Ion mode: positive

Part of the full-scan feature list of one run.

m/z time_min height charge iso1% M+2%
393.307 16.36 5.9e1 - - -
486.384 16.36 5.4e1 - - -
563.506 16.37 1.4e2 - - -
493.433 16.37 1.0e2 - - -
517.420 16.37 1.0e2 - - -
423.339 16.37 9.6e1 - - -
712.605 16.37 7.8e1 - - -
501.397 16.37 7.7e1 - - -
367.295 16.37 6.6e1 - - -
434.351 16.37 4.3e1 - - -
389.275 16.37 4.2e1 - - -
545.455 16.38 1.1e2 - - -
455.367 16.38 1.0e2 - - -
624.621 16.38 9.1e1 - - -
380.316 16.38 8.7e1 - - -
926.605 16.38 5.7e1 - - -
291.252 16.38 5.3e1 - - -
421.345 16.38 5.0e1 - - -
897.561 16.38 4.9e1 - - -
666.570 16.38 4.8e1 - - -
410.338 16.39 1.3e2 - - -
535.480 16.39 1.1e2 - - -
650.627 16.39 1.1e2 - - -
569.559 16.39 7.9e1 - - -
448.373 16.39 7.7e1 - - -
422.360 16.39 6.5e1 - - -
921.675 16.39 5.7e1 - - -
460.356 16.39 5.7e1 - - -
702.667 16.39 5.0e1 - - -
409.341 16.39 4.6e1 - - -
353.289 16.39 3.7e1 - - -
561.487 16.40 1.1e2 - - -
571.452 16.40 1.1e2 - - -
509.469 16.40 1.1e2 - - -
451.381 16.40 8.8e1 - - -
408.350 16.40 6.2e1 - - -
570.573 16.40 5.7e1 - - -
419.332 16.40 5.3e1 - - -
639.640 16.40 4.4e1 - - -
691.666 16.40 3.7e1 - - -
634.601 16.40 1.4e2 - - -
636.602 16.40 1.4e2 - - -
833.611 16.40 1.1e2 - - -
447.347 16.40 9.2e1 - - -
698.589 16.40 8.5e1 - - -
499.377 16.40 7.7e1 - - -
890.647 16.40 6.1e1 - - -
336.294 16.40 4.9e1 - - -
420.346 16.40 4.0e1 - - -
335.271 16.41 1.1e2 - - -
530.435 16.41 9.5e1 - - -
511.479 16.41 9.4e1 - - -
459.341 16.41 7.8e1 - - -
659.485 16.41 7.1e1 - - -
672.614 16.41 6.9e1 - - -
610.496 16.41 5.7e1 - - -
355.288 16.41 5.1e1 - - -
689.643 16.41 4.9e1 - - -
609.579 16.42 9.7e1 - - -
450.385 16.42 8.6e1 - - -
475.376 16.42 8.4e1 - - -
415.287 16.42 7.8e1 - - -
685.537 16.42 7.6e1 - - -
794.544 16.42 7.2e1 - - -
597.590 16.42 6.0e1 - - -
663.448 16.42 5.7e1 - - -
584.587 16.42 5.0e1 - - -
143.959 16.42 4.7e1 - - -
467.416 16.43 9.7e1 - - -
626.523 16.43 9.6e1 - - -
451.387 16.43 7.6e1 - - -
408.342 16.43 6.0e1 - - -
834.610 16.43 6.0e1 - - -
718.681 16.43 5.9e1 - - -
474.382 16.43 5.8e1 - - -
846.618 16.43 5.6e1 - - -
853.536 16.43 5.0e1 - - -
652.535 16.43 4.5e1 - - -
711.580 16.43 3.8e1 - - -
195.122 16.43 3.5e1 - - -
546.480 16.44 1.4e2 - - -
648.614 16.44 1.3e2 - - -
662.615 16.44 1.0e2 - - -
519.442 16.44 9.7e1 - - -
513.398 16.44 9.6e1 - - -
509.462 16.44 9.5e1 - - -
502.402 16.44 7.5e1 - - -
569.568 16.44 7.2e1 - - -
692.664 16.44 6.9e1 - - -
446.331 16.44 6.5e1 - - -
433.339 16.44 5.9e1 - - -
365.279 16.44 4.7e1 - - -
149.024 16.44 4.6e1 - - -
368.305 16.44 4.5e1 - - -
427.383 16.44 4.1e1 - - -
431.322 16.44 3.6e1 - - -
479.410 16.45 9.8e1 - - -
367.299 16.45 8.0e1 - - -
503.416 16.45 7.9e1 - - -
465.400 16.45 7.6e1 - - -
